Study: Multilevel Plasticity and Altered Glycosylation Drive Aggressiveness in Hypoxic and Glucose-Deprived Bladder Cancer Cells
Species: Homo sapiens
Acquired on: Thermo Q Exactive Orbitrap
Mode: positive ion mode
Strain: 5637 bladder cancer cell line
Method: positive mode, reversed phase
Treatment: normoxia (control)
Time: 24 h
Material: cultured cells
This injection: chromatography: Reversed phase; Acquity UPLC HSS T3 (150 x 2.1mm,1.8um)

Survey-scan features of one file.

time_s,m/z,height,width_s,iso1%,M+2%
259,143.0454,9.1e4,20,-,-
259,141.1272,8.2e4,12,-,-
260,154.9788,3.0e5,15,-,-
260,110.0137,2.1e5,22,-,-
260,143.0296,1.8e5,21,-,-
260,182.9707,1.7e5,20,-,-
260,125.9782,1.6e5,21,-,-
260,98.5069,1.4e5,22,-,-
260,102.0286,1.2e5,27,-,-
260,141.9490,1.2e5,20,-,-
260,89.5025,1.1e5,24,-,-
260,114.0846,1.1e5,19,-,-
260,149.0130,1.1e5,16,-,-
260,84.0770,1.0e5,20,-,-
260,81.5171,9.8e4,19,-,-
260,90.5215,9.7e4,19,-,-
260,167.0004,8.6e4,19,-,-
260,125.9911,7.9e4,20,-,-
260,610.1827,7.3e4,27,-,-
260,174.1146,7.3e4,10,-,-
260,182.9937,6.9e4,29,-,-
261,151.1118,3.4e5,169,-,-
261,136.0317,3.4e5,15,-,-
261,113.9718,2.5e5,14,-,-
261,113.9682,1.5e5,65,-,-
261,83.5177,1.4e5,288,-,-
261,183.0009,1.2e5,9,-,-
261,91.0250,8.3e4,9,-,-
262,155.0016,2.9e5,19,-,-
262,143.0488,2.2e5,34,-,-
262,110.0264,1.9e5,20,-,-
262,125.9937,1.6e5,19,-,-
262,182.9978,1.5e5,17,-,-
262,98.5175,1.4e5,22,-,-
262,102.0400,1.2e5,20,-,-
262,141.9683,1.1e5,16,-,-
262,114.9612,1.0e5,297,-,-
262,81.5255,9.4e4,12,-,-
262,114.0986,8.9e4,12,-,-
262,149.0336,8.7e4,12,-,-
262,167.0249,8.3e4,14,-,-
262,164.1264,6.9e4,10,-,-
263,266.1724,2.7e5,6,-,-
263,182.5991,2.4e5,7,-,-
263,198.1852,2.3e5,7,-,-
263,323.1639,2.3e5,6,-,-
263,180.1747,1.9e5,7,-,-
263,155.9871,1.6e5,261,-,-
263,208.1695,1.6e5,7,-,-
263,190.5851,1.5e5,6,-,-
263,181.1587,1.3e5,9,-,-
263,298.1095,1.3e5,6,-,-
263,163.1481,1.2e5,7,-,-
263,528.4985,1.0e5,30,-,-
263,84.0858,1.0e5,14,-,-
263,90.5313,9.3e4,14,-,-
263,412.2457,9.0e4,5,-,-
263,110.0604,8.6e4,71,-,-
265,162.0858,2.0e5,7,-,-
265,109.9897,1.3e5,260,-,-
265,227.1642,9.8e4,7,-,-
265,98.4865,7.4e4,61,-,-
265,93.0704,7.3e4,9,-,-
266,108.0009,8.3e4,7,-,-
266,281.1650,7.0e4,30,-,-
267,136.0161,2.2e5,27,-,-
267,154.9826,1.6e5,22,-,-
267,268.0628,1.3e5,7,-,-
267,98.5163,1.1e5,44,-,-
267,83.0394,9.7e4,151,-,-
267,166.0225,8.6e4,34,-,-
267,182.9768,8.2e4,36,-,-
267,130.0434,6.3e4,17,-,-
268,170.1176,1.6e5,11,-,-
268,113.9596,1.6e5,24,-,-
268,154.9838,1.4e5,34,-,-
268,198.9784,1.4e5,322,-,-
268,209.1537,1.3e5,57,-,-
270,249.9386,1.0e5,144,-,-
270,200.0829,8.3e4,12,-,-
271,497.4562,2.7e5,37,-,-
271,190.1262,1.0e5,6,-,-
271,230.1750,8.9e4,9,-,-
271,140.0213,6.9e4,14,-,-
272,195.1380,2.5e5,14,-,-
272,192.1748,1.0e5,7,-,-
272,205.9717,8.1e4,90,-,-
273,213.1487,1.1e5,10,-,-
273,136.0047,1.1e5,11,-,-
273,113.9514,9.5e4,9,-,-
273,146.0386,7.3e4,29,-,-
273,215.1643,6.4e4,19,-,-
275,91.0281,3.5e5,183,-,-
275,129.9588,3.0e5,306,-,-
275,417.8463,1.4e5,159,-,-
275,110.0272,1.0e5,9,-,-
275,86.0607,7.7e4,93,-,-
275,183.1380,7.6e4,36,-,-
275,140.4882,7.3e4,24,-,-
275,162.9494,6.3e4,16,-,-
275,447.3468,6.2e4,11,-,-
276,136.0646,2.1e5,30,-,-
276,170.1540,9.8e4,22,-,-
276,245.9479,8.5e4,36,-,-
277,214.1801,3.5e5,13,-,-
277,236.1620,2.0e5,14,-,-
277,252.1359,1.1e5,10,-,-
277,203.0914,8.5e4,6,-,-
277,379.0836,6.3e4,16,-,-
277,129.1274,5.9e4,14,-,-
277,162.0995,5.8e4,7,-,-
278,277.1280,2.3e5,8,-,-
278,141.0508,1.4e5,400,-,-
278,89.4848,6.5e4,9,-,-
280,98.5156,9.9e4,39,-,-
280,289.9269,8.5e4,37,-,-
280,392.2876,5.8e4,19,-,-
280,123.0918,5.6e4,18,-,-
281,136.0162,2.2e5,25,-,-
281,154.9836,1.7e5,21,-,-
281,110.0243,1.6e5,35,-,-
281,110.0164,1.1e5,30,-,-
281,143.0338,8.5e4,31,-,-
282,170.9851,2.4e5,232,-,-
282,251.1254,1.5e5,11,-,-
282,109.0765,7.3e4,9,-,-
282,127.9540,6.5e4,19,-,-
282,149.9529,5.5e4,8,-,-
283,91.0281,3.3e5,12,-,-
283,296.9647,1.5e5,245,-,-
283,115.9578,7.0e4,10,-,-
283,125.9911,5.8e4,19,-,-
285,154.9401,1.2e5,13,-,-
286,224.0116,1.4e5,245,-,-
286,116.0021,1.0e5,295,-,-
286,74.0330,7.4e4,26,-,-
286,222.9610,7.3e4,12,-,-
286,134.0966,7.1e4,25,-,-
286,318.1183,5.7e4,14,-,-
287,113.9962,1.7e5,79,-,-
287,155.0426,1.6e5,39,-,-
287,137.0001,9.7e4,126,-,-
287,163.4909,7.9e4,56,-,-
287,199.0294,7.8e4,29,-,-
287,213.9830,7.3e4,51,-,-
287,229.8929,6.8e4,6,-,-
287,110.1049,6.4e4,16,-,-
287,173.9294,5.9e4,13,-,-
287,153.0545,5.4e4,10,-,-
288,299.9228,1.4e5,227,-,-
288,168.1244,7.9e4,21,-,-
288,309.9480,7.8e4,26,-,-
288,149.0599,7.4e4,16,-,-
288,183.9821,7.1e4,30,-,-
288,195.1743,6.5e4,14,-,-
290,183.9855,1.8e5,246,-,-
290,157.0833,1.1e5,200,-,-
290,90.0919,1.0e5,208,-,-
290,301.2847,8.0e4,6,-,-
290,537.1658,7.4e4,56,-,-
290,413.2659,6.9e4,15,-,-
291,109.0111,8.0e4,49,-,-
291,220.2060,7.9e4,6,-,-
291,82.0198,7.4e4,16,-,-
292,225.1095,7.4e4,43,-,-
292,143.0453,6.6e4,24,-,-
292,149.1173,5.5e4,15,-,-
292,131.0858,5.4e4,10,-,-
293,362.3263,1.9e5,9,-,-
293,290.2689,1.2e5,7,-,-
293,401.8741,9.4e4,58,-,-
293,288.9066,7.2e4,27,-,-
293,261.8876,7.0e4,24,-,-
293,159.1168,6.4e4,10,-,-
293,165.0510,5.3e4,7,-,-
295,327.9182,3.1e5,232,-,-
295,152.0387,1.0e5,323,-,-
296,136.0165,1.7e5,20,-,-
296,195.9935,1.6e5,266,-,-
296,148.4745,1.0e5,100,-,-
296,261.1098,9.9e4,6,-,-
296,105.0339,9.5e4,55,-,-
296,168.9804,8.2e4,60,-,-
296,125.9910,7.4e4,11,-,-
296,162.9737,6.2e4,9,-,-
296,99.0446,6.1e4,19,-,-
296,107.0707,6.0e4,11,-,-
297,199.1805,2.1e5,10,-,-
297,115.9644,1.7e5,232,-,-
297,154.4858,1.2e5,152,-,-
297,329.9328,9.9e4,116,-,-
297,130.4919,7.5e4,15,-,-
298,167.1430,1.2e5,23,-,-
298,124.0760,7.5e4,10,-,-
298,321.8988,5.7e4,19,-,-
298,182.9938,5.6e4,20,-,-
300,267.0790,1.8e5,8,-,-
301,124.0439,2.0e5,349,-,-
301,71.9526,5.6e4,11,-,-
302,154.9956,1.8e5,161,-,-
